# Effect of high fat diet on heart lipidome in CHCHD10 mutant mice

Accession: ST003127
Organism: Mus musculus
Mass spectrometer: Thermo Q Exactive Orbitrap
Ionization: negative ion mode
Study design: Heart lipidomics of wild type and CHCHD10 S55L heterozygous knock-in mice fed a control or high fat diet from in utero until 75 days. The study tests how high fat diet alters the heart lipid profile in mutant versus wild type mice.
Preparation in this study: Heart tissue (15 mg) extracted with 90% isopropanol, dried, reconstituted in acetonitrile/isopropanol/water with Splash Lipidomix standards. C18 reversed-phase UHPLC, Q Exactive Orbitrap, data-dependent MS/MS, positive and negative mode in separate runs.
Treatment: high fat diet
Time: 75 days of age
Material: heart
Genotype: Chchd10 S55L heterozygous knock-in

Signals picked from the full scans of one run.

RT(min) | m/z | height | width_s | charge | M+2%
2.07 | 444.033 | 3.7e4 | 8 | - | -
2.09 | 392.120 | 8.3e4 | 7 | - | -
2.09 | 454.139 | 8.1e4 | 7 | - | -
2.09 | 445.018 | 5.8e4 | 17 | - | -
2.09 | 482.973 | 5.0e4 | 9 | - | -
2.09 | 612.149 | 4.6e4 | 44 | - | -
2.09 | 462.174 | 4.5e4 | 7 | - | -
2.09 | 254.080 | 3.9e4 | 8 | - | -
2.11 | 251.995 | 3.7e5 | 8 | 1 | 6
2.11 | 276.078 | 2.4e5 | 7 | 1 | 50
2.11 | 236.021 | 2.1e5 | 9 | - | -
2.11 | 231.032 | 1.5e5 | 7 | - | -
2.11 | 363.111 | 1.4e5 | 6 | - | -
2.11 | 258.050 | 1.1e5 | 7 | - | -
2.11 | 347.079 | 9.6e4 | 6 | - | -
2.11 | 289.038 | 8.1e4 | 5 | - | -
2.11 | 257.076 | 7.7e4 | 6 | - | -
2.11 | 341.080 | 7.7e4 | 6 | - | -
2.11 | 342.088 | 7.4e4 | 7 | - | -
2.11 | 395.061 | 7.0e4 | 6 | - | -
2.11 | 343.118 | 6.3e4 | 7 | - | -
2.11 | 273.050 | 5.7e4 | 8 | - | -
2.11 | 245.048 | 5.6e4 | 6 | - | -
2.11 | 274.034 | 5.5e4 | 7 | - | -
2.11 | 242.076 | 5.5e4 | 5 | - | -
2.11 | 216.069 | 5.5e4 | 6 | - | -
2.11 | 322.045 | 5.2e4 | 12 | - | -
2.11 | 408.097 | 4.7e4 | 8 | - | -
2.11 | 247.063 | 4.6e4 | 6 | - | -
2.11 | 574.060 | 3.2e4 | 34 | - | -
2.13 | 359.125 | 1.7e5 | 9 | 1 | -
2.13 | 201.038 | 1.6e5 | 7 | - | -
2.13 | 349.095 | 6.4e4 | 6 | - | -
2.13 | 309.047 | 5.6e4 | 6 | - | -
2.13 | 613.142 | 4.1e4 | 25 | - | -
2.13 | 386.115 | 3.9e4 | 6 | - | -
2.13 | 346.128 | 3.8e4 | 6 | - | -
2.13 | 366.051 | 3.6e4 | 6 | - | -
2.13 | 258.060 | 3.3e4 | 7 | - | -
2.15 | 331.085 | 1.5e5 | 7 | 1 | -
2.15 | 277.123 | 9.5e4 | 8 | 1 | -
2.15 | 330.088 | 5.0e4 | 6 | - | -
2.15 | 221.013 | 4.4e4 | 7 | - | -
2.15 | 332.060 | 3.4e4 | 8 | - | -
2.17 | 323.099 | 3.8e5 | 8 | 1 | -
2.17 | 233.067 | 1.4e5 | 12 | 1 | -
2.17 | 279.072 | 9.7e4 | 10 | - | -
2.17 | 357.107 | 4.2e4 | 14 | - | -
2.19 | 355.111 | 7.4e4 | 8 | - | -
2.19 | 261.135 | 6.5e4 | 8 | - | -
2.25 | 298.944 | 8.1e4 | 7 | - | -
2.31 | 659.396 | 5.8e4 | 7 | 1 | -
2.33 | 280.094 | 3.7e4 | 6 | - | -
2.37 | 329.115 | 1.3e5 | 10 | 1 | -
2.39 | 369.229 | 3.4e5 | 11 | 1 | 4
2.41 | 464.183 | 3.7e4 | 25 | - | -
2.43 | 341.116 | 4.1e4 | 12 | 1 | -
2.49 | 376.970 | 3.5e4 | 12 | - | -
2.57 | 242.177 | 2.1e5 | 10 | 1 | -
2.57 | 313.120 | 1.2e5 | 27 | - | -
2.57 | 497.169 | 6.4e4 | 23 | 1 | -
2.63 | 447.135 | 1.3e5 | 10 | 1 | -
2.69 | 329.234 | 1.0e5 | 9 | 1 | -
2.80 | 327.218 | 3.9e4 | 12 | 1 | -
2.90 | 254.016 | 3.3e4 | 58 | - | -
2.96 | 509.210 | 4.5e4 | 11 | 1 | -
3.00 | 432.179 | 4.9e4 | 10 | 1 | -
3.19 | 581.242 | 6.6e4 | 11 | 1 | -
3.29 | 410.222 | 3.8e5 | 8 | 1 | 31
3.29 | 785.476 | 1.4e5 | 8 | 1 | 30
3.29 | 499.261 | 9.2e4 | 8 | 1 | -
3.29 | 464.277 | 7.8e4 | 8 | 1 | -
3.29 | 488.239 | 6.3e4 | 11 | 1 | -
3.29 | 472.223 | 5.7e4 | 10 | 1 | -
3.29 | 467.000 | 4.7e4 | 84 | - | -
3.39 | 581.268 | 6.0e4 | 10 | 1 | -
3.45 | 329.048 | 2.8e5 | 9 | 1 | 8
3.45 | 375.053 | 9.6e4 | 9 | 1 | -
3.45 | 392.044 | 7.4e4 | 9 | 1 | -
3.45 | 365.024 | 5.8e4 | 9 | - | -
3.53 | 581.242 | 1.6e5 | 11 | 1 | 8
3.75 | 431.185 | 3.5e5 | 10 | 1 | 4
3.75 | 448.175 | 1.8e5 | 9 | 1 | 4
3.75 | 421.156 | 1.4e5 | 10 | 1 | 32
3.79 | 311.223 | 4.5e4 | 42 | 1 | -
3.90 | 561.242 | 4.4e4 | 11 | 1 | -
3.92 | 382.131 | 4.1e4 | 17 | 1 | -
3.94 | 350.126 | 6.6e4 | 9 | 1 | -
3.96 | 583.284 | 5.8e4 | 10 | 1 | -
3.98 | 537.242 | 8.5e4 | 11 | 1 | -
4.10 | 269.213 | 5.5e4 | 15 | 1 | -
4.12 | 458.313 | 3.7e4 | 14 | 1 | -
4.14 | 390.241 | 1.0e5 | 9 | 1 | -
4.24 | 643.290 | 6.1e4 | 10 | 1 | 11
4.26 | 581.242 | 5.1e4 | 9 | 1 | -
4.31 | 568.269 | 3.0e5 | 10 | 1 | 6
4.37 | 609.299 | 5.7e4 | 11 | 1 | -
4.39 | 539.257 | 7.3e4 | 12 | 1 | -
4.45 | 687.278 | 8.9e4 | 9 | 1 | 12
4.45 | 295.228 | 4.3e4 | 14 | 1 | -
